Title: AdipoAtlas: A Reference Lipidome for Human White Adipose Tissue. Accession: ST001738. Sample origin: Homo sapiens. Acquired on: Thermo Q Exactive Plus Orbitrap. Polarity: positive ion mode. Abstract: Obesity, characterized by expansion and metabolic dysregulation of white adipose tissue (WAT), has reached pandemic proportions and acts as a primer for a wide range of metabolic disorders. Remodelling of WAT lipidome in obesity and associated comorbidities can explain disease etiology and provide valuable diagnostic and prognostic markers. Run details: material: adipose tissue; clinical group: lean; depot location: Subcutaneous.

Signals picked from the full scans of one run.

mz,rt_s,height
649.632,1269,8.4e5
604.603,1269,6.3e5
670.610,1270,3.6e6
223.096,1270,1.5e6
170.066,1270,6.0e5
630.618,1270,5.6e5
102.092,1271,3.2e6
121.123,1271,1.2e6
145.017,1272,7.9e5
159.011,1273,2.4e6
223.096,1273,1.5e6
160.023,1273,7.9e5
220.934,1274,7.4e5
214.085,1274,1.7e6
141.000,1275,5.0e6
177.055,1275,2.9e6
226.951,1275,3.0e6
841.715,1276,7.1e5
214.084,1277,1.7e6
642.616,1277,1.4e6
223.096,1277,1.4e6
101.079,1277,6.4e5
163.028,1277,5.4e5
620.634,1278,2.0e6
214.095,1279,1.2e6
177.055,1281,2.9e6
223.096,1281,1.6e6
834.679,1281,1.1e6
145.017,1282,7.9e5
149.023,1283,2.7e6
223.096,1283,1.4e6
103.956,1283,1.0e6
102.092,1284,2.4e6
184.073,1284,8.2e5
973.656,1284,4.9e5
905.669,1284,2.5e6
159.011,1284,2.3e6
839.688,1284,1.6e6
838.183,1284,6.8e5
853.655,1286,8.0e5
102.092,1287,3.1e6
223.096,1288,1.4e6
177.055,1288,2.9e6
145.017,1288,7.6e5
159.011,1289,2.5e6
103.956,1290,9.8e5
214.095,1290,1.2e6
177.055,1291,3.0e6
869.720,1291,5.5e5
141.000,1292,5.0e6
214.095,1292,1.4e6
223.096,1293,1.5e6
658.610,1296,1.9e6
177.055,1296,3.0e6
636.629,1297,8.5e5
145.017,1297,7.8e5
149.023,1298,2.7e6
223.096,1298,1.5e6
715.584,1299,4.9e5
895.736,1299,6.1e5
214.084,1300,1.7e6
673.574,1301,8.9e5
177.055,1302,3.0e6
141.000,1302,4.8e6
171.149,1303,8.2e5
214.095,1304,1.4e6
634.649,1305,4.2e6
636.656,1305,4.8e5
223.096,1306,1.5e6
656.631,1307,2.7e6
635.653,1307,2.1e6
647.558,1307,9.2e5
121.123,1308,1.4e6
741.600,1309,5.7e5
736.644,1309,5.3e5
214.084,1309,1.5e6
102.092,1310,3.5e6
177.055,1310,3.2e6
813.684,1310,1.2e6
787.668,1310,8.7e5
760.585,1310,7.4e5
786.600,1310,5.1e5
788.617,1310,5.0e5
159.011,1311,2.6e6
145.017,1311,8.1e5
141.000,1312,5.2e6
223.096,1312,1.5e6
103.956,1312,1.1e6
159.011,1313,2.4e6
177.055,1316,3.2e6
223.096,1316,1.6e6
829.715,1316,8.7e5
817.713,1316,5.3e5
159.011,1317,2.4e6
125.986,1317,1.0e6
830.718,1319,5.1e5
177.055,1319,3.4e6
962.762,1319,5.7e5
805.706,1320,3.0e6
632.634,1320,6.9e5
